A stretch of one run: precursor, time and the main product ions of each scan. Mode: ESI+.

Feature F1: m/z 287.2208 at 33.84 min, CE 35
> [268.986,100]
> [228.199,46]
> [269.701,42]
> [225.061,33]
> [109.087,27]
> [246.029,25]
> [227.081,20]
> [223.061,15]
> [156.991,14]
> [147.151,13]
> [134.928,11]
> [242.088,9]
> [136.964,7]
> [231.154,5]

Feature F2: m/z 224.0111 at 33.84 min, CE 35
> [182.947,100]
> [207.144,55]
> [214.752,4]

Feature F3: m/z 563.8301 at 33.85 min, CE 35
> [489.172,100]
> [493.958,59]
> [549.631,53]
> [545.969,46]
> [466.479,23]
> [245.137,12]

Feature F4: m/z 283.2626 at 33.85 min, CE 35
> [177.031,100]
> [133.059,64]
> [241.093,61]
> [242.059,50]
> [143.170,39]
> [225.154,29]
> [165.116,23]
> [169.011,21]
> [238.979,21]
> [199.137,18]
> [156.976,13]
> [219.095,13]
> [109.076,13]
> [137.003,12]
> [122.866,12]
> [139.158,10]
> [80.892,7]
> [92.884,7]

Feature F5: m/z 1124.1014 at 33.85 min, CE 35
> [1119.707,100]

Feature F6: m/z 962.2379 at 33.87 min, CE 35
> [896.792,100]
> [926.501,67]
> [920.816,30]

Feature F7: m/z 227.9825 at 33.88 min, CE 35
> [186.895,100]
> [210.150,6]
> [170.850,5]
> [96.945,5]

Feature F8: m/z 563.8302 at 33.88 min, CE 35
> [558.451,100]
> [516.968,79]
> [524.904,65]
> [491.242,53]
> [477.405,47]
> [521.673,34]

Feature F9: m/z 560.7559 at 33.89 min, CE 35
> [497.420,100]
> [545.307,48]
> [456.704,41]
> [541.808,37]
> [543.433,32]
> [514.023,28]
> [523.819,22]
> [479.738,20]
> [470.266,18]
> [522.350,13]
> [485.154,13]

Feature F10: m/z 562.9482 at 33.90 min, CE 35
> [545.000,100]
> [520.969,77]
> [463.289,25]
> [397.461,25]
> [477.012,20]
> [521.964,15]

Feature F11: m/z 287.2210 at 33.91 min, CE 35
> [269.182,100]
> [246.302,32]
> [224.812,25]
> [175.074,17]
> [231.115,16]
> [245.250,15]
> [132.951,14]
> [151.043,14]
> [222.925,12]
> [227.062,12]
> [254.858,11]
> [229.258,11]
> [216.749,10]
> [188.970,9]
> [258.978,8]
> [153.070,8]
> [183.031,7]
> [138.944,7]
> [187.070,6]
> [135.148,4]

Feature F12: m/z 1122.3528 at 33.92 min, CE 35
> [989.988,100]
> [889.861,44]
> [991.129,28]
> [878.017,16]
> [1042.839,10]
> [758.809,7]
> [890.529,6]
> [779.057,5]
> [655.762,4]
> [778.353,4]
> [789.798,4]

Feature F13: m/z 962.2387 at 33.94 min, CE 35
> [745.444,100]
> [915.865,74]
> [587.066,39]
> [943.648,36]
> [274.979,31]
> [601.252,27]
> [945.184,25]

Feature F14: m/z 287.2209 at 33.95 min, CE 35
> [269.235,100]
> [198.874,23]
> [193.187,15]
> [251.190,15]
> [246.110,12]
> [263.990,11]
> [147.005,10]
> [185.065,8]
> [118.982,5]
> [160.900,5]
> [245.245,4]
> [144.961,4]
> [175.882,4]
> [186.974,4]
> [124.963,4]

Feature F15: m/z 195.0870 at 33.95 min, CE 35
> [138.076,100]
> [88.983,8]
> [132.832,7]
> [177.053,6]
> [153.918,4]

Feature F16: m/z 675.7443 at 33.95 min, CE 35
> [603.069,100]
> [654.888,78]
> [650.608,74]

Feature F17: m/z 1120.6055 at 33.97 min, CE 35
> [636.701,100]
> [787.593,99]
> [990.443,82]
> [345.064,66]
> [889.572,32]

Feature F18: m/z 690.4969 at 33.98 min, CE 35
> [672.854,100]
> [632.560,70]
> [657.910,61]
> [659.837,52]
> [654.652,51]
> [631.073,48]
> [655.596,45]
> [647.576,44]
> [570.953,24]
> [652.110,18]
> [672.185,9]
> [640.214,9]

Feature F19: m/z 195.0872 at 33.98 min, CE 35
> [138.104,100]
> [153.969,11]
> [132.954,10]
> [88.907,4]
> [151.023,4]

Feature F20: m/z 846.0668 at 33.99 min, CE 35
> [701.926,100]
> [733.883,82]
> [827.715,81]
> [304.553,32]
> [222.496,24]

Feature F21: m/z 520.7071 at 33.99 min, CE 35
> [459.061,100]
> [343.840,100]
> [168.851,61]
> [247.583,43]

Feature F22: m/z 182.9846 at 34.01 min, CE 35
> [141.919,100]

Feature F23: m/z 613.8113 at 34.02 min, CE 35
> [595.267,100]
> [587.107,78]
> [575.521,45]
> [565.907,39]
> [554.807,30]
> [423.314,28]
> [584.331,20]
> [466.555,19]

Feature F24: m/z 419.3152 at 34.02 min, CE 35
> [395.955,100]
> [401.367,88]
> [392.436,31]
> [389.823,26]
> [292.944,26]
> [378.195,25]
> [375.018,19]
> [347.008,19]
> [317.174,16]
> [383.103,9]

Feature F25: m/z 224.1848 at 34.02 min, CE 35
> [182.850,100]
> [207.087,73]
> [200.838,6]

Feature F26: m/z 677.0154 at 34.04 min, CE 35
> [630.469,100]
> [614.616,73]
> [659.470,22]
> [658.811,15]
> [483.769,15]
> [600.056,11]
> [329.967,10]
> [353.719,10]
> [663.526,7]

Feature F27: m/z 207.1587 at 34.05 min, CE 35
> [151.013,100]
> [133.013,50]
> [144.995,35]
> [189.043,18]
> [161.067,7]
> [179.008,5]
> [106.926,5]

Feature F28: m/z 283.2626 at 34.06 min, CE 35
> [265.188,100]
> [223.235,50]
> [246.902,37]
> [198.816,32]
> [266.139,25]
> [121.093,24]
> [94.855,19]
> [132.952,14]
> [212.888,14]
> [224.114,12]
> [241.249,11]
> [197.024,11]
> [237.039,8]
> [195.224,8]
> [241.994,8]
> [159.118,6]
> [135.050,5]

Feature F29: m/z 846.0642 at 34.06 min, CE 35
> [827.820,100]
> [365.466,61]
> [517.092,22]

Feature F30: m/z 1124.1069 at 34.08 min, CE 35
> [992.185,100]
> [1095.546,76]
> [495.896,72]
> [1078.138,54]
> [881.140,30]

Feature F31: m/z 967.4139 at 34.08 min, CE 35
> [922.938,100]
> [421.161,66]
> [834.991,43]

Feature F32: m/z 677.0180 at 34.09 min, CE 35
> [654.665,100]
> [428.311,26]
> [658.584,14]

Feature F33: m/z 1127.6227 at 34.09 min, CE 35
> [356.554,100]
> [788.646,61]
> [907.198,50]

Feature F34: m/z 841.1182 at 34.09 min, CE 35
> [829.064,100]
> [819.055,35]
> [760.183,25]

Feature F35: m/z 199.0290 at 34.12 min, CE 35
> [181.099,100]
> [157.953,98]
> [110.965,38]
> [106.892,27]
> [121.139,21]
> [163.122,19]
> [95.100,17]
> [96.978,15]
> [179.997,13]
> [107.950,13]
> [139.072,9]
> [100.022,9]
> [171.125,9]
> [137.871,8]
> [125.124,8]
> [156.186,8]
> [141.159,7]
> [85.924,7]
> [80.999,6]
> [143.057,5]
> [108.891,5]
> [152.888,4]

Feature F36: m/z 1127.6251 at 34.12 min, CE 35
> [645.011,100]
> [1055.440,65]

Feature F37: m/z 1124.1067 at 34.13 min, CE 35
> [991.843,100]
> [1090.822,44]
> [1058.585,22]
> [894.874,10]
> [1101.037,9]
> [1063.885,9]

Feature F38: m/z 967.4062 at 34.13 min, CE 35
> [903.743,100]
> [616.154,97]
> [949.142,90]
> [262.319,82]
> [504.816,72]
> [623.057,39]

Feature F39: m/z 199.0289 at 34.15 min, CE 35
> [181.072,100]
> [158.128,92]
> [97.006,70]
> [82.879,62]
> [111.057,45]
> [95.034,35]
> [162.949,25]
> [154.997,24]
> [99.933,23]
> [69.012,15]
> [171.060,15]
> [179.889,13]
> [85.965,13]
> [95.986,11]
> [67.012,11]
> [108.042,10]
> [154.008,9]
> [114.109,9]
> [143.039,9]
> [129.035,8]
> [178.037,7]
> [78.903,6]

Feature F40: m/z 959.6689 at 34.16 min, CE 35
> [904.715,100]
> [719.491,68]
> [739.933,46]
> [357.013,44]
> [888.759,35]
> [303.163,28]

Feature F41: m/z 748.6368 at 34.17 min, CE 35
> [447.876,100]
> [704.447,59]
> [730.565,45]
> [567.285,24]
> [732.956,17]

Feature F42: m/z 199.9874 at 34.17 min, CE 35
> [158.882,100]

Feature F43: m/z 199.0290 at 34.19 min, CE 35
> [158.088,100]
> [162.991,38]
> [181.034,30]
> [121.161,28]
> [125.112,19]
> [138.934,14]
> [136.085,13]
> [172.860,13]
> [99.868,5]

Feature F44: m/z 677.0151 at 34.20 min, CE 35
> [658.718,100]
> [666.255,62]
> [617.180,57]
> [630.737,32]

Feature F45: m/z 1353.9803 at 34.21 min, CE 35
> [1089.135,100]
> [1298.928,11]
> [1334.678,9]

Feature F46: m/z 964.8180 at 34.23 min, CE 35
> [901.488,100]
> [801.865,58]
> [739.073,34]
> [946.674,23]

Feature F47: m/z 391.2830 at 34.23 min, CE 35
> [148.987,100]
> [280.188,49]
> [279.006,47]
> [374.354,28]
> [294.854,21]
> [167.104,18]
> [375.264,12]
> [328.775,11]
> [261.970,9]
> [168.062,8]
> [346.883,5]
> [150.083,5]

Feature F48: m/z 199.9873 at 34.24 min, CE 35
> [158.872,100]
> [181.202,4]

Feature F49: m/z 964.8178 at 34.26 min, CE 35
> [943.036,100]
> [755.931,76]

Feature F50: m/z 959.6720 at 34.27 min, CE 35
> [928.686,100]
> [930.677,99]
> [290.638,6]

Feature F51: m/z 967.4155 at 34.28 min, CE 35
> [952.778,100]
> [814.075,98]
> [551.079,83]
> [460.556,43]

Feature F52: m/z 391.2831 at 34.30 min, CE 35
> [148.984,100]
> [279.924,95]
> [260.785,72]
> [150.104,65]
> [168.041,28]
> [188.916,26]
> [261.800,21]
> [259.832,18]
> [374.991,17]
> [284.146,12]
> [302.936,12]
> [278.808,5]

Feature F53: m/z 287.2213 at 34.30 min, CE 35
> [269.174,100]
> [266.128,29]
> [245.310,25]
> [264.830,24]
> [246.081,17]
> [174.951,15]
> [148.980,13]
> [153.104,13]
> [242.307,12]
> [251.099,11]
> [269.825,9]
> [169.056,7]
> [193.200,7]
> [225.053,6]
> [226.999,6]
> [241.136,6]
> [203.215,5]
> [258.982,5]
> [209.057,5]
> [207.073,4]
> [181.982,4]
> [134.891,4]

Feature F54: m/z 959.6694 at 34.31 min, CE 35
> [582.909,100]

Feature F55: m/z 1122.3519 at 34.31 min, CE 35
> [990.087,100]
> [890.205,29]
> [678.173,16]
> [878.286,12]
> [487.964,7]
> [778.948,7]
> [991.042,5]

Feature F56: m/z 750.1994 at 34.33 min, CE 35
> [741.213,100]
> [686.372,61]
> [729.612,59]
> [352.299,54]
> [723.105,45]
> [724.401,34]
> [712.108,22]
> [747.758,20]
> [584.040,19]

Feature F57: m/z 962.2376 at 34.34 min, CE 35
> [943.810,100]
> [833.784,78]
> [942.815,45]

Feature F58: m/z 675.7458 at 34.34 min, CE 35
> [652.726,100]
> [514.194,88]
> [639.432,67]
> [640.510,65]
> [583.268,59]
> [497.056,48]
> [611.424,44]
> [580.211,38]
> [419.072,29]
> [632.823,25]
> [466.477,24]
> [584.011,21]

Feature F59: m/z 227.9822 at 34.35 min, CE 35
> [186.925,100]

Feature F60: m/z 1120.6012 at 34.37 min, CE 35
> [990.031,100]
> [783.907,82]
> [947.446,58]
> [890.232,56]
> [1010.093,43]
> [1102.983,25]
> [899.158,15]
> [814.056,7]

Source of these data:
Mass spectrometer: LTQ-FT (Thermo Fisher Scientific)
Sample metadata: blank injection
Project: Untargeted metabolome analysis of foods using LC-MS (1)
